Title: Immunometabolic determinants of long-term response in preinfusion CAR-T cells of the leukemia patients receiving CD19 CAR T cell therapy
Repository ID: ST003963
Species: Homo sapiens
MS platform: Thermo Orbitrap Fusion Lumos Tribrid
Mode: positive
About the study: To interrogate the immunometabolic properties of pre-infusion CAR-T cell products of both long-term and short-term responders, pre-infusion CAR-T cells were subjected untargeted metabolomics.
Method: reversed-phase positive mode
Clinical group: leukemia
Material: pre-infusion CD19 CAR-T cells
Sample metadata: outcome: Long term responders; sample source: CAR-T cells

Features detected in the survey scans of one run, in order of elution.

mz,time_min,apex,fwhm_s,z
157.0971,0.14,5.2e5,49,-
151.0242,0.14,4.9e5,26,-
127.0502,0.14,4.7e5,49,-
165.0910,0.14,4.6e5,42,-
157.0608,0.14,3.7e5,49,-
185.1173,0.14,3.3e5,31,-
115.0574,0.14,1.7e5,11,-
129.0658,0.15,7.3e5,8,-
151.1118,0.15,4.9e5,23,-
183.1381,0.15,3.7e5,26,-
136.0756,0.15,2.6e5,44,-
117.0546,0.15,2.5e5,47,-
116.0526,0.15,2.2e5,32,-
140.0705,0.15,2.2e5,16,-
108.0444,0.15,2.1e5,48,-
167.0554,0.16,1.3e6,38,-
145.0608,0.16,2.6e5,45,-
179.1432,0.16,2.5e5,37,-
211.1693,0.16,1.6e5,9,-
130.0498,0.17,7.3e5,10,-
131.0522,0.17,5.2e5,12,-
181.1224,0.17,3.8e5,39,-
116.0705,0.17,3.8e5,48,-
122.0601,0.17,2.5e5,48,-
133.1011,0.17,2.3e5,36,-
163.0753,0.17,1.9e5,22,-
185.0810,0.17,1.8e5,26,-
123.0553,0.18,1.6e6,10,-
171.1379,0.18,1.0e6,32,-
114.0549,0.18,8.1e5,4,-
153.0911,0.18,8.0e5,44,-
127.0866,0.18,7.9e5,12,-
111.0552,0.18,5.9e5,48,-
132.0655,0.18,5.5e5,34,-
123.0441,0.18,4.3e5,35,-
171.1015,0.18,4.2e5,37,-
165.1273,0.18,2.9e5,21,-
199.1329,0.18,2.0e5,39,-
144.0656,0.19,4.3e5,49,-
113.0233,0.19,4.3e5,49,-
139.9821,0.20,1.2e6,32,-
160.0604,0.20,2.4e5,48,-
268.1041,0.20,2.4e5,45,-
113.1072,0.21,1.2e6,6,-
143.0703,0.22,4.6e5,39,-
138.0661,0.22,2.3e5,28,-
127.0753,0.23,8.4e5,7,-
115.0501,0.23,6.7e5,49,-
195.1380,0.23,5.3e5,48,-
462.1467,0.23,3.3e5,33,-
159.0764,0.23,3.2e5,49,-
197.1172,0.23,1.8e5,42,-
241.1983,0.24,1.1e6,46,-
114.0549,0.24,8.9e5,7,-
167.1066,0.24,7.8e5,42,1
197.1537,0.24,6.5e5,45,-
139.0501,0.24,5.7e5,18,-
131.0522,0.24,5.6e5,5,-
157.0859,0.24,5.2e5,32,-
155.0703,0.24,4.7e5,44,-
181.1588,0.24,4.5e5,49,1
141.0546,0.24,4.1e5,45,-
128.0706,0.24,3.6e5,49,-
159.0652,0.24,2.4e5,48,-
610.1840,0.24,2.3e5,42,-
151.0502,0.24,1.9e5,46,-
135.9453,0.25,6.5e5,17,-
156.0655,0.25,2.3e5,49,-
211.1329,0.25,2.2e5,45,-
161.0920,0.25,2.1e5,38,-
112.0756,0.25,1.8e5,46,-
209.1536,0.25,1.8e5,34,-
141.0658,0.26,1.1e6,37,-
137.0651,0.26,4.5e5,48,-
201.1234,0.26,2.7e5,48,-
127.0390,0.27,8.2e5,36,-
329.0053,0.27,5.5e5,49,-
447.1180,0.27,4.9e5,49,-
123.1168,0.27,4.7e5,6,-
169.0607,0.27,2.5e5,48,-
155.0452,0.27,2.0e5,48,-
201.0870,0.27,1.8e5,49,-
172.0604,0.27,1.7e5,34,-
113.1072,0.28,9.4e5,7,-
389.1118,0.28,4.8e5,45,1
536.1653,0.28,4.3e5,46,-
112.0393,0.28,2.9e5,49,-
137.1324,0.29,9.4e5,3,-
124.0393,0.29,6.9e5,10,-
155.0815,0.29,6.4e5,49,-
115.0865,0.29,5.7e5,19,-
113.0709,0.29,5.5e5,48,-
125.0709,0.29,3.9e5,48,-
183.1017,0.29,3.4e5,47,-
137.0708,0.29,2.4e5,19,-
135.0440,0.30,7.2e5,8,-
125.0364,0.30,4.8e5,13,-
169.0859,0.30,4.7e5,48,-
165.0658,0.30,2.7e5,46,-
213.1485,0.30,2.4e5,46,-
227.2007,0.30,1.9e5,44,-
257.1932,0.30,1.7e5,47,-
142.0499,0.31,3.0e5,48,-
171.0763,0.32,6.3e5,48,-
126.0549,0.32,6.2e5,17,-
127.0753,0.33,5.9e5,7,-
113.0596,0.33,5.6e5,9,-
183.0765,0.33,2.5e5,41,-
137.0790,0.33,2.0e5,43,-
137.1324,0.35,1.1e6,3,-
130.0498,0.35,8.3e5,14,-
115.0389,0.35,2.6e5,49,-
114.0549,0.36,8.8e5,3,-
129.0658,0.36,7.6e5,5,-
185.0922,0.37,4.8e5,49,-
137.0708,0.37,2.4e5,10,-
113.0345,0.38,9.0e5,44,-
126.0549,0.38,6.5e5,5,-
115.0865,0.38,6.4e5,21,-
123.1167,0.38,4.3e5,3,-
129.0545,0.38,2.8e5,5,-
213.1849,0.38,2.2e5,45,-
124.0393,0.39,7.5e5,12,-
114.0549,0.39,7.4e5,7,-
178.2852,0.39,3.4e5,3,-
158.0812,0.39,2.1e5,48,-
125.0363,0.40,5.4e5,9,-
139.0501,0.40,5.2e5,16,-
169.0971,0.40,2.0e5,44,-
174.0761,0.40,1.9e5,28,-
538.1638,0.40,1.8e5,24,-
145.0680,0.41,5.8e5,49,-
521.1370,0.41,2.6e5,45,-
269.2485,0.43,6.1e5,50,-
137.1324,0.44,1.0e6,6,-
173.1284,0.44,5.4e5,48,-
187.1078,0.44,3.4e5,48,-
129.0658,0.45,6.9e5,8,-
135.9453,0.45,6.9e5,12,-
167.0815,0.45,1.9e5,46,-
123.1168,0.46,4.0e5,2,-
110.0600,0.46,2.4e5,47,-
224.0682,0.46,2.1e5,8,-
167.0895,0.46,2.1e5,47,-
126.0549,0.47,6.7e5,4,-
171.1491,0.47,2.5e5,46,-
227.0223,0.48,7.4e5,48,-
331.0022,0.48,2.3e5,47,-
113.9636,0.49,1.6e6,8,-
140.0705,0.49,2.1e5,12,-
121.0841,0.49,2.0e5,48,-
125.0363,0.50,5.5e5,4,-
136.0215,0.50,1.8e5,49,-
132.1212,0.50,1.7e5,46,-
123.1168,0.51,4.0e5,6,-
127.0753,0.52,5.0e5,4,-
137.1324,0.53,9.8e5,6,-
120.0556,0.53,1.7e5,45,-
131.0522,0.54,5.0e5,7,-
371.0736,0.55,3.9e5,49,-
520.1394,0.55,3.6e5,47,-
255.1775,0.55,1.8e5,45,-
135.9453,0.56,7.4e5,5,-
125.0363,0.56,5.3e5,3,-
145.0972,0.56,3.5e5,48,-
124.0393,0.57,7.1e5,9,-
241.2164,0.57,1.7e5,47,-
130.0498,0.58,8.0e5,6,-
138.0661,0.59,1.8e5,12,-
140.0705,0.59,1.8e5,7,-
242.2017,0.59,1.7e5,47,-
374.0810,0.60,4.2e5,48,-
371.0792,0.60,3.6e5,39,-
235.1694,0.60,3.0e5,48,-
123.1167,0.61,3.9e5,2,-
129.0546,0.61,2.4e5,16,-
113.9636,0.62,1.4e6,10,-
139.0501,0.63,4.5e5,2,-
269.9777,0.63,1.8e5,43,-
113.1072,0.64,8.3e5,8,-
125.0363,0.64,5.4e5,4,-
130.0498,0.65,7.8e5,4,-
153.0659,0.65,3.0e5,48,-
266.9982,0.66,1.7e5,33,-
135.9453,0.67,7.6e5,6,-
123.1168,0.68,3.3e5,13,-
143.0339,0.69,2.6e5,47,-
137.1324,0.70,1.1e6,7,-
135.9453,0.70,8.8e5,10,-
118.9426,0.70,6.6e5,48,-
375.0955,0.70,6.5e5,50,-
116.9661,0.70,5.6e5,48,-
113.1073,0.71,8.1e5,11,-
145.0496,0.71,5.0e5,49,-
170.0811,0.71,4.6e5,48,-
138.0549,0.71,3.4e5,48,-
107.9504,0.71,2.5e5,48,-
125.0363,0.72,6.1e5,5,-
145.1336,0.72,2.8e5,44,-
177.9562,0.72,1.8e5,48,-
139.9821,0.73,9.7e5,7,-
178.2829,0.73,2.9e5,7,-
136.9531,0.73,2.8e5,47,-
139.0500,0.74,4.9e5,14,-
107.0006,0.75,8.5e5,3,-
163.9402,0.75,5.1e5,49,-
146.1653,0.75,2.3e5,5,-
100.0243,0.76,7.7e5,3,-
126.0550,0.76,6.7e5,21,-
227.2191,0.76,4.8e5,39,-
127.0754,0.76,4.3e5,8,-
130.0232,0.76,3.6e5,3,-
137.1324,0.77,1.1e6,9,-
102.9702,0.77,8.7e5,3,-
129.0658,0.77,6.3e5,7,-
327.0083,0.77,5.9e5,48,-
109.1012,0.77,5.1e5,10,-
170.0298,0.77,3.6e5,7,-
375.0776,0.77,3.2e5,48,-
208.9548,0.77,1.9e5,5,-
168.0655,0.77,1.7e5,46,-
246.2330,0.77,1.7e5,13,-
118.0862,0.78,1.2e6,5,-
169.0458,0.78,3.3e5,7,-
123.0139,0.78,2.8e5,7,-
261.0056,0.78,2.7e5,5,-
174.0247,0.78,2.3e5,5,-
286.9890,0.78,2.3e5,45,-
249.9258,0.78,2.0e5,5,-
129.0143,0.78,2.0e5,5,-
382.9284,0.78,1.9e5,4,-
202.0871,0.78,1.9e5,16,-
384.9250,0.78,1.8e5,4,-
156.0142,0.79,1.6e6,7,1
224.0634,0.79,1.3e6,45,1
100.0243,0.79,1.1e6,4,1
241.9997,0.79,9.5e5,6,-
201.9739,0.79,5.2e5,5,-
125.0363,0.79,4.8e5,4,-
202.9705,0.79,4.6e5,5,-
147.0139,0.79,4.1e5,7,-
123.0403,0.79,3.4e5,6,-
119.0189,0.79,3.3e5,6,-
115.0114,0.79,3.0e5,6,-
158.0298,0.79,1.8e5,5,-
371.1369,0.79,1.7e5,46,-
113.0344,0.80,8.3e5,3,-
142.0349,0.80,7.8e5,7,-
184.9696,0.80,4.1e5,7,-
243.0008,0.80,2.9e5,5,-
159.0138,0.80,2.7e5,5,-
192.9846,0.80,2.1e5,5,-
242.9946,0.80,1.6e5,4,-
373.0807,0.81,1.3e6,49,-
245.2296,0.81,1.1e6,34,-
130.0079,0.81,1.1e6,6,-
113.9636,0.81,1.0e6,3,-
268.9784,0.81,7.5e5,49,-
229.0016,0.81,4.1e5,45,-
173.0920,0.81,4.1e5,48,-
178.2843,0.81,3.7e5,4,-
114.0035,0.81,3.5e5,6,-
148.0186,0.81,3.3e5,5,-
106.9919,0.81,3.1e5,5,-
242.9475,0.81,2.6e5,5,-
288.9555,0.81,2.5e5,5,-
102.0130,0.81,2.4e5,5,-
161.0295,0.81,2.3e5,6,-
125.0025,0.81,2.0e5,5,-
167.0128,0.81,2.0e5,5,-
270.9558,0.81,1.8e5,4,-
118.0349,0.81,1.8e5,5,-
171.0138,0.81,1.8e5,5,-
155.0303,0.81,1.8e5,5,-
158.0028,0.82,1.6e6,5,-
129.0225,0.82,1.2e6,7,-
102.9703,0.82,1.1e6,4,-
225.0607,0.82,1.0e6,42,-
223.9891,0.82,1.0e6,6,1
216.9506,0.82,9.3e5,6,1
152.0360,0.82,8.8e5,7,-
143.9969,0.82,8.7e5,7,-
151.0088,0.82,6.7e5,6,-
133.9989,0.82,6.3e5,7,-
120.0236,0.82,6.2e5,5,-
114.9875,0.82,5.2e5,7,-
147.0251,0.82,4.8e5,7,-
286.9585,0.82,4.5e5,6,-
124.0244,0.82,3.7e5,6,-
134.9868,0.82,3.4e5,5,-
120.9808,0.82,3.4e5,6,-
239.9667,0.82,3.1e5,5,-
243.9972,0.82,3.1e5,5,-
234.9614,0.82,3.0e5,5,-
215.9934,0.82,2.4e5,4,-
207.9855,0.82,2.0e5,8,-
172.0184,0.82,1.9e5,4,-
151.9497,0.82,1.7e5,5,-
113.0345,0.83,7.8e5,3,-
182.9025,0.83,5.5e5,4,-
127.0866,0.83,4.1e5,5,-
148.9761,0.83,3.3e5,6,-
149.9529,0.83,2.7e5,7,-
192.9773,0.83,2.4e5,4,-
255.9391,0.83,2.2e5,5,-
128.0139,0.83,2.2e5,4,-
109.9786,0.83,1.9e5,3,-
232.9230,0.83,1.8e5,6,-
147.1129,0.84,5.1e5,5,-
140.0681,0.86,1.4e6,7,-
220.9346,0.86,1.2e6,3,-
356.9090,0.86,1.0e6,3,-
492.8839,0.86,9.9e5,3,-
861.8347,0.87,1.5e6,2,1
1020.8057,0.87,1.5e6,4,-
793.8473,0.87,1.5e6,3,1
759.8536,0.87,1.4e6,3,-
424.8965,0.87,1.3e6,3,-
691.8666,0.87,1.3e6,2,-
827.8410,0.87,1.3e6,2,-
895.8280,0.87,1.3e6,3,-
657.8730,0.87,1.3e6,3,1
623.8791,0.87,1.2e6,2,-
696.8462,0.87,9.9e5,3,-
560.8709,0.87,9.6e5,3,-
628.8586,0.87,9.5e5,3,-
764.8338,0.87,9.4e5,3,-
767.8417,0.87,9.1e5,3,-
832.8213,0.87,8.9e5,3,-
835.8296,0.87,8.7e5,3,-
900.8075,0.87,8.5e5,2,-
733.8484,0.87,8.5e5,3,-
1099.7881,0.87,8.0e5,3,-
665.8610,0.87,7.1e5,2,-
196.9614,0.87,5.2e5,3,-
692.3677,0.87,4.9e5,2,-
968.7942,0.87,4.9e5,2,-
178.2855,0.88,1.6e6,3,-
1031.8009,0.88,1.3e6,2,-
699.8539,0.88,1.0e6,3,-
963.8159,0.88,1.0e6,3,-
801.8351,0.88,9.0e5,3,-
869.8224,0.88,8.1e5,3,-
971.8034,0.88,7.9e5,3,-
903.8158,0.88,6.9e5,3,-
1107.7781,0.88,4.9e5,2,-
1104.7688,0.88,4.6e5,2,-
1063.7937,0.89,8.3e5,2,-
185.1149,0.89,5.3e5,3,-
1065.7972,0.89,1.6e6,3,-
1133.7844,0.89,1.4e6,3,-
929.4882,0.89,1.4e6,2,3
1156.4461,0.89,1.1e6,2,-
998.1444,0.89,8.5e5,2,-
1207.7601,0.89,6.7e5,2,-
348.9902,0.89,5.9e5,3,-
1030.7863,0.90,1.5e6,2,-
1320.0722,0.90,1.5e6,2,-
1121.4364,0.90,1.5e6,2,-
1365.3975,0.90,1.4e6,2,-
1111.1218,0.90,1.4e6,3,-
540.8888,0.90,1.4e6,4,-
1160.7553,0.90,1.4e6,2,-
1153.2702,0.90,1.2e6,3,-
1252.4215,0.90,1.1e6,2,-
221.1513,0.90,1.1e6,7,-
1201.7706,0.90,1.1e6,3,-
1088.4597,0.90,1.1e6,2,-
1292.0856,0.90,1.1e6,2,-
1048.7905,0.90,1.1e6,3,-
689.8647,0.90,1.0e6,3,-
1383.0696,0.90,1.0e6,3,-
1207.0948,0.90,8.8e5,2,-
1456.0505,0.90,8.8e5,2,-
1184.7660,0.90,8.6e5,3,-
995.8065,0.90,8.5e5,3,-
1029.8008,0.90,7.8e5,3,-
859.8322,0.90,7.8e5,3,-
1330.7232,0.91,1.6e6,2,-
567.3907,0.91,1.6e6,3,-
100.7581,0.91,1.3e6,3,-
462.8620,0.91,9.3e5,4,-
961.8120,0.91,9.1e5,4,-
167.0678,0.91,8.2e5,8,-
584.8632,0.91,7.6e5,2,-
652.8503,0.91,7.4e5,2,-
244.9236,0.92,1.5e6,5,-
1071.7827,0.92,1.3e6,3,-
154.0475,0.92,9.9e5,8,-
202.0600,0.92,8.7e5,3,-
181.0948,0.92,8.0e5,6,-
734.8139,0.93,1.6e6,2,-
258.8993,0.93,9.9e5,3,-
185.0422,0.93,9.7e5,6,-
202.0887,0.94,9.2e5,5,-
246.8677,0.95,1.6e6,2,-
541.1210,0.95,1.2e6,6,-
112.8956,0.95,9.5e5,2,-
138.9063,0.97,1.5e6,2,-
402.8032,0.97,1.4e6,2,-
